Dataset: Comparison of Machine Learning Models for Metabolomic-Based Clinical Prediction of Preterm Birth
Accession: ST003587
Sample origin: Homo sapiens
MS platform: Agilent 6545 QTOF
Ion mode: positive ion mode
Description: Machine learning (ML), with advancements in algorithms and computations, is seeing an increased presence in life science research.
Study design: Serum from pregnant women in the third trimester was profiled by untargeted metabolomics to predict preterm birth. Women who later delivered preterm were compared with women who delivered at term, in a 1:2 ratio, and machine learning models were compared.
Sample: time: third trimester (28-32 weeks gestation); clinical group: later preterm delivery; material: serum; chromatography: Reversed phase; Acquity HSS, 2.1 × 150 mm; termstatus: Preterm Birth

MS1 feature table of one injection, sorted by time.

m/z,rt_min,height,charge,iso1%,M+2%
143.117,1.25,7.1e2,-,-,-
302.120,1.26,3.6e3,-,-,-
230.063,1.26,3.2e3,-,-,-
284.169,1.26,2.7e3,-,-,-
247.078,1.26,2.3e3,-,-,-
174.991,1.26,1.8e3,-,-,-
126.065,1.26,1.7e3,-,-,-
167.089,1.26,1.5e3,-,-,-
211.068,1.26,1.1e3,-,-,-
102.091,1.26,1.1e3,-,-,-
277.088,1.26,9.9e2,-,-,-
293.242,1.26,9.2e2,-,-,-
211.108,1.26,9.2e2,-,-,-
325.157,1.26,8.8e2,-,-,-
278.158,1.26,8.6e2,-,-,-
219.016,1.26,8.5e2,-,-,-
108.080,1.26,7.1e2,-,-,-
158.117,1.27,5.4e3,-,-,-
144.102,1.27,5.2e3,-,-,-
198.112,1.27,5.1e3,-,-,-
205.067,1.27,4.5e3,-,-,-
226.106,1.27,4.5e3,-,-,-
176.091,1.27,4.4e3,-,-,-
148.096,1.27,4.3e3,-,-,-
299.195,1.27,4.1e3,1,17,-
318.078,1.27,3.8e3,-,-,-
116.106,1.27,3.5e3,-,-,-
152.031,1.27,3.1e3,-,-,-
204.123,1.27,2.8e3,-,-,-
204.063,1.27,2.7e3,-,-,-
128.070,1.27,2.7e3,-,-,-
228.122,1.27,2.6e3,-,-,-
216.122,1.27,2.5e3,-,-,-
152.069,1.27,2.4e3,-,-,-
267.058,1.27,2.3e3,-,-,-
203.138,1.27,2.3e3,-,-,-
293.169,1.27,2.2e3,-,-,-
172.096,1.27,2.2e3,-,-,-
219.099,1.27,2.2e3,-,-,-
386.200,1.27,2.1e3,-,-,-
297.179,1.27,2.0e3,-,-,-
305.082,1.27,2.0e3,-,-,-
231.046,1.27,1.7e3,-,-,-
170.080,1.27,1.7e3,-,-,-
102.055,1.27,1.7e3,-,-,-
263.109,1.27,1.7e3,-,-,-
388.228,1.27,1.7e3,-,-,-
227.103,1.27,1.6e3,-,-,-
170.117,1.27,1.6e3,-,-,-
227.138,1.27,1.5e3,-,-,-
288.146,1.27,1.5e3,-,-,-
201.122,1.27,1.5e3,-,-,-
381.135,1.27,1.5e3,-,-,-
204.086,1.27,1.5e3,-,-,-
254.124,1.27,1.4e3,-,-,-
246.098,1.27,1.4e3,-,-,-
162.076,1.27,1.3e3,-,-,-
259.128,1.27,1.3e3,-,-,-
119.035,1.27,1.3e3,-,-,-
146.092,1.27,1.3e3,-,-,-
206.101,1.27,1.3e3,-,-,-
217.125,1.27,1.3e3,-,-,-
98.096,1.27,1.3e3,-,-,-
146.081,1.27,1.2e3,-,-,-
323.194,1.27,1.2e3,-,-,-
224.089,1.27,1.2e3,-,-,-
292.137,1.27,1.2e3,-,-,-
171.148,1.27,1.2e3,-,-,-
323.168,1.27,1.1e3,-,-,-
125.071,1.27,1.1e3,-,-,-
245.074,1.27,1.1e3,-,-,-
214.142,1.27,1.1e3,-,-,-
450.195,1.27,1.1e3,-,-,-
157.097,1.27,1.1e3,-,-,-
282.118,1.27,1.1e3,-,-,-
357.164,1.27,1.1e3,-,-,-
244.041,1.27,1.0e3,-,-,-
574.292,1.27,1.0e3,-,-,-
405.025,1.27,1.0e3,-,-,-
269.113,1.27,1.0e3,-,-,-
104.070,1.27,9.9e2,-,-,-
285.178,1.27,9.4e2,-,-,-
339.138,1.27,9.2e2,-,-,-
290.085,1.27,9.0e2,-,-,-
332.127,1.27,8.4e2,-,-,-
103.054,1.27,8.4e2,-,-,-
56.049,1.27,8.0e2,-,-,-
224.127,1.27,8.0e2,-,-,-
201.159,1.27,7.7e2,-,-,-
155.118,1.27,7.4e2,-,-,-
251.149,1.27,7.2e2,-,-,-
178.086,1.27,7.1e2,-,-,-
153.040,1.27,5.9e3,-,-,-
186.148,1.27,5.4e3,1,12,-
95.049,1.27,5.3e3,-,-,-
124.076,1.27,4.9e3,-,-,-
138.052,1.27,4.6e3,-,-,-
154.085,1.27,4.2e3,-,-,-
244.127,1.27,4.1e3,-,-,-
96.044,1.27,4.1e3,-,-,-
344.132,1.27,4.1e3,1,18,-
104.052,1.27,3.8e3,-,-,-
110.059,1.27,3.8e3,-,-,-
208.153,1.27,3.6e3,-,-,-
156.101,1.27,3.4e3,-,-,-
318.118,1.27,3.1e3,1,17,-
260.112,1.27,3.1e3,-,-,-
242.100,1.27,3.0e3,-,-,-
214.108,1.27,2.9e3,-,-,-
232.117,1.27,2.8e3,-,-,-
174.150,1.27,2.7e3,-,-,-
190.052,1.27,2.5e3,-,-,-
287.649,1.27,2.5e3,-,-,-
143.032,1.27,2.5e3,-,-,-
146.117,1.27,2.5e3,-,-,-
299.029,1.27,2.3e3,-,-,-
138.090,1.27,2.3e3,-,-,-
212.089,1.27,2.2e3,-,-,-
187.108,1.27,2.1e3,-,-,-
160.097,1.27,2.1e3,-,-,-
206.138,1.27,2.0e3,-,-,-
328.221,1.27,1.9e3,-,-,-
102.127,1.27,1.9e3,-,-,-
172.133,1.27,1.8e3,-,-,-
273.093,1.27,1.7e3,-,-,-
234.098,1.27,1.7e3,-,-,-
84.044,1.27,1.7e3,-,-,-
184.107,1.27,1.7e3,-,-,-
312.110,1.27,1.6e3,-,-,-
174.077,1.27,1.6e3,-,-,-
114.054,1.27,1.6e3,-,-,-
132.065,1.27,1.5e3,-,-,-
100.075,1.27,1.5e3,-,-,-
139.050,1.27,1.5e3,-,-,-
222.132,1.27,1.5e3,-,-,-
171.112,1.27,1.5e3,-,-,-
191.019,1.27,1.5e3,-,-,-
194.618,1.27,1.4e3,-,-,-
114.091,1.27,1.4e3,-,-,-
196.096,1.27,1.3e3,-,-,-
230.138,1.27,1.3e3,-,-,-
200.126,1.27,1.3e3,-,-,-
326.122,1.27,1.2e3,-,-,-
250.127,1.27,1.2e3,-,-,-
260.043,1.27,1.2e3,-,-,-
122.096,1.27,1.1e3,-,-,-
176.127,1.27,1.1e3,-,-,-
245.155,1.27,1.1e3,-,-,-
308.132,1.27,1.1e3,-,-,-
248.112,1.27,1.1e3,-,-,-
230.111,1.27,1.1e3,-,-,-
128.106,1.27,1.0e3,-,-,-
247.129,1.27,9.5e2,-,-,-
94.040,1.27,9.5e2,-,-,-
246.134,1.27,9.0e2,-,-,-
228.047,1.27,9.0e2,-,-,-
258.132,1.27,8.6e2,-,-,-
177.100,1.27,8.5e2,-,-,-
168.101,1.27,8.4e2,-,-,-
340.147,1.27,7.4e2,-,-,-
348.163,1.27,7.4e2,-,-,-
144.065,1.27,7.3e2,-,-,-
180.101,1.28,4.0e3,-,-,-
184.092,1.28,1.3e3,-,-,-
242.138,1.28,1.0e3,-,-,-
234.132,1.28,1.0e3,-,-,-
181.099,1.28,9.9e2,-,-,-
212.127,1.28,9.0e2,-,-,-
155.082,1.28,9.0e2,-,-,-
226.044,1.28,7.9e2,-,-,-
148.044,1.28,7.4e2,-,-,-
126.026,1.28,7.1e2,-,-,-
188.091,1.28,4.1e3,-,-,-
241.154,1.28,3.4e3,1,21,-
236.998,1.28,2.6e3,-,-,-
233.099,1.28,2.6e3,-,-,-
184.058,1.28,2.2e3,-,-,-
337.145,1.28,1.5e3,-,-,-
305.119,1.28,1.5e3,-,-,-
89.071,1.28,1.2e3,-,-,-
226.068,1.28,1.0e3,-,-,-
275.072,1.28,8.9e2,-,-,-
303.029,1.28,7.3e2,-,-,-
278.644,1.28,7.3e2,-,-,-
210.111,1.29,1.5e3,-,-,-
323.027,1.29,1.2e3,-,-,-
207.044,1.29,8.6e2,-,-,-
276.143,1.29,5.5e3,1,15,-
221.032,1.29,4.4e3,-,-,-
276.215,1.29,4.0e3,1,14,-
172.040,1.29,3.5e3,-,-,-
261.093,1.29,2.6e3,-,-,-
209.089,1.29,2.2e3,-,-,-
316.135,1.29,1.4e3,-,-,-
326.242,1.29,1.0e3,-,-,-
130.526,1.29,8.9e2,-,-,-
162.017,1.30,1.6e3,-,-,-
185.041,1.30,1.0e3,-,-,-
245.099,1.30,4.5e3,-,-,-
150.018,1.30,2.6e3,-,-,-
